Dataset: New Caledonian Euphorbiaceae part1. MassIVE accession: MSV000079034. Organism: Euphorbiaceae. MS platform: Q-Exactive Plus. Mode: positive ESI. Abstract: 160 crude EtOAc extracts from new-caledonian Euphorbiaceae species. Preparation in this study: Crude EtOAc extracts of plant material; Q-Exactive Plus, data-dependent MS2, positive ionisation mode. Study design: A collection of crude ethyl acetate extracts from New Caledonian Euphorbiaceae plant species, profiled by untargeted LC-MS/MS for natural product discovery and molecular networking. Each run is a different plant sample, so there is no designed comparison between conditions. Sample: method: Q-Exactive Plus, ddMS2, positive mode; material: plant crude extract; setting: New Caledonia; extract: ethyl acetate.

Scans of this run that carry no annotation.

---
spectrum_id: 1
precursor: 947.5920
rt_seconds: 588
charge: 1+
Mz: [609.271,669.292,595.255,668.284,535.234,610.275,670.294,567.263,536.239,549.254]
intensity: [100,69,41,34,30,21,16,14,12,11]

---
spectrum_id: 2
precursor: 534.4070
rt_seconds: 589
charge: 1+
Mz: [268.109,176.083,269.117,281.117,253.086,309.148,203.106,267.102,175.075,251.106]
intensity: [100,81,78,31,29,20,20,14,13,13]

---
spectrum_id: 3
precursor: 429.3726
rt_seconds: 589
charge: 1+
Mz: [165.091,164.083,57.071,205.123,166.095,163.112,177.091,191.107,71.086,149.096]
intensity: [100,19,13,13,12,10,9,9,9,6]

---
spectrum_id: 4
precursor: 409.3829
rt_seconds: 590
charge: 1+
Mz: [95.086,137.132,81.070,109.101,123.117,121.101,135.117,107.086,149.132,69.070]
intensity: [100,82,72,41,29,29,25,22,21,15]

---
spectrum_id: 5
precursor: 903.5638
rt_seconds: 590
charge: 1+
Mz: [547.235,575.228,531.239,607.255,519.241,501.229,565.245,548.238,532.243,625.266]
intensity: [100,51,49,33,30,26,25,23,14,14]

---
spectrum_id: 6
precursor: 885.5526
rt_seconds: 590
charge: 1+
Mz: [533.255,593.275,592.268,594.279,534.257,459.217,460.225,547.231,519.238,81.070]
intensity: [100,98,31,23,21,10,7,6,5,4]

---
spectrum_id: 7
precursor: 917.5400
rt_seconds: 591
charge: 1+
Mz: [561.212,589.206,533.217,515.207,545.218,562.215,487.213,621.235,474.205,607.256]
intensity: [100,30,29,27,25,18,17,15,14,13]

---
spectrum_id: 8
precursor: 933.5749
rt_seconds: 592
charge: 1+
Mz: [487.212,473.235,574.257,549.250,577.283,488.212,490.236,575.264,605.276,517.216]
intensity: [100,44,37,32,27,21,20,19,18,16]

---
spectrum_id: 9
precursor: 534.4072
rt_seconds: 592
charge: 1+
Mz: [269.116,268.109,253.086,176.083,254.092,534.407,251.106,270.120,309.148,281.117]
intensity: [100,80,78,23,17,14,11,10,9,9]

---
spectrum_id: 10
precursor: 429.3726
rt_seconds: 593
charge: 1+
Mz: [165.091,57.070,205.122,163.111,177.091,191.106,71.086,149.096,164.083,85.102]
intensity: [100,17,14,14,13,13,11,10,9,7]

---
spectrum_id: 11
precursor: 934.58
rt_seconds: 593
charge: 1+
Mz: [487.212,488.214,473.235,574.257,575.263,474.239,549.250,577.282,490.235,489.224]
intensity: [100,53,46,40,32,24,23,23,22,19]

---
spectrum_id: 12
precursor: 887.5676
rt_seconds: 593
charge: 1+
Mz: [593.276,533.255,594.279,592.268,534.258,459.218,531.239,460.221,595.282,535.262]
intensity: [100,97,37,37,37,9,9,7,6,6]

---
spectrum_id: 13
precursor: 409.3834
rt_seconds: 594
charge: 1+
Mz: [95.086,137.132,81.070,109.101,123.117,135.117,121.101,149.132,107.086,69.070]
intensity: [100,85,59,40,28,26,25,21,19,13]

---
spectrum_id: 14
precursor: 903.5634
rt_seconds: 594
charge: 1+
Mz: [591.260,592.264,531.239,547.234,607.255,589.245,565.244,609.270,519.240,549.250]
intensity: [100,52,48,35,29,26,24,23,21,20]

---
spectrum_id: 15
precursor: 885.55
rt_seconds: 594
Mz: [533.255,593.275,592.268,594.278,534.258,459.218,519.238,547.233,460.226,81.070]
intensity: [100,97,33,22,21,12,8,7,6,4]

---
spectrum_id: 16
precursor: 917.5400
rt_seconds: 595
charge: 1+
Mz: [561.210,533.217,545.218,589.204,621.233,551.230,579.221,474.204,534.221,515.207]
intensity: [100,68,53,31,26,25,25,24,24,22]

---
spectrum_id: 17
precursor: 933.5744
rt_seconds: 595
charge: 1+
Mz: [487.212,574.258,473.234,577.282,549.250,605.277,545.257,575.262,490.236,517.212]
intensity: [100,46,44,27,26,25,21,19,19,18]

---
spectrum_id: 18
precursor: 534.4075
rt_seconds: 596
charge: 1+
Mz: [269.117,253.086,268.109,176.083,254.092,534.408,270.121,251.107,309.149,281.117]
intensity: [100,87,79,20,18,14,10,9,9,6]

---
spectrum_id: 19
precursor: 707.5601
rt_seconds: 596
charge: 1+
Mz: [479.350,707.565,495.267,480.354,439.204,496.271,379.261,447.323,461.337,551.326]
intensity: [100,30,19,15,11,5,5,4,3,3]

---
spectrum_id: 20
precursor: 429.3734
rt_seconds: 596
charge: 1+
Mz: [165.091,57.071,163.112,71.086,205.122,191.107,177.091,149.096,95.086,85.102]
intensity: [100,18,16,14,14,14,13,12,10,9]

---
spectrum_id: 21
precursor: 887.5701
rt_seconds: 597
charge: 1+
Mz: [593.276,533.255,592.268,594.279,534.258,549.207,459.218,531.240,460.224,609.259]
intensity: [100,97,37,24,22,13,9,6,5,4]

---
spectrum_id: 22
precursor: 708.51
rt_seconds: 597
Mz: [495.266,439.204,479.350,496.270,480.353,551.330,440.207,383.140,57.071,497.275]
intensity: [100,47,35,31,17,14,13,12,7,6]

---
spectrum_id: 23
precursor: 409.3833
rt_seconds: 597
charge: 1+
Mz: [95.086,137.133,81.070,109.101,123.117,121.101,135.117,107.086,149.132,69.071]
intensity: [100,85,65,43,30,24,23,21,21,16]

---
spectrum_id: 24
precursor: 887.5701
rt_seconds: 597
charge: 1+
Mz: [593.275,533.255,594.279,534.258,592.268,459.217,549.220,460.223,531.239,595.283]
intensity: [100,90,53,52,32,9,9,8,7,6]

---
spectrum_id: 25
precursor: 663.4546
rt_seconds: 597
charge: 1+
Mz: [439.203,495.266,383.141,496.269,57.071,440.207,327.077,384.144,551.329]
intensity: [100,99,44,17,14,13,10,5,4]

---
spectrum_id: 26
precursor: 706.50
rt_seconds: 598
Mz: [495.266,439.203,496.270,551.329,383.141,479.350,440.207,57.071,552.333]
intensity: [100,49,15,12,11,8,6,5,2]

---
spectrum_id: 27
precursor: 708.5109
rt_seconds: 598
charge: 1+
Mz: [495.266,439.203,496.269,440.207,383.141,551.328,497.273,552.333,57.071,384.145]
intensity: [100,54,53,22,14,12,9,7,6,4]

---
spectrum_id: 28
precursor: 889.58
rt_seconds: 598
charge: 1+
Mz: [594.279,534.259,593.274,533.255,595.283,535.262,592.267,532.243,550.258,610.276]
intensity: [100,94,77,58,33,29,28,18,17,15]

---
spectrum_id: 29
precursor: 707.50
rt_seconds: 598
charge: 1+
Mz: [495.266,439.204,496.270,383.141,479.350,551.329,440.207,57.071,552.333,384.143]
intensity: [100,52,25,13,13,12,11,6,3,2]

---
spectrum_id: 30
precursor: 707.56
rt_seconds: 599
Mz: [495.266,439.203,496.269,551.328,383.141,440.207,479.349,57.071,497.271,552.331]
intensity: [100,51,26,12,12,11,9,5,3,2]
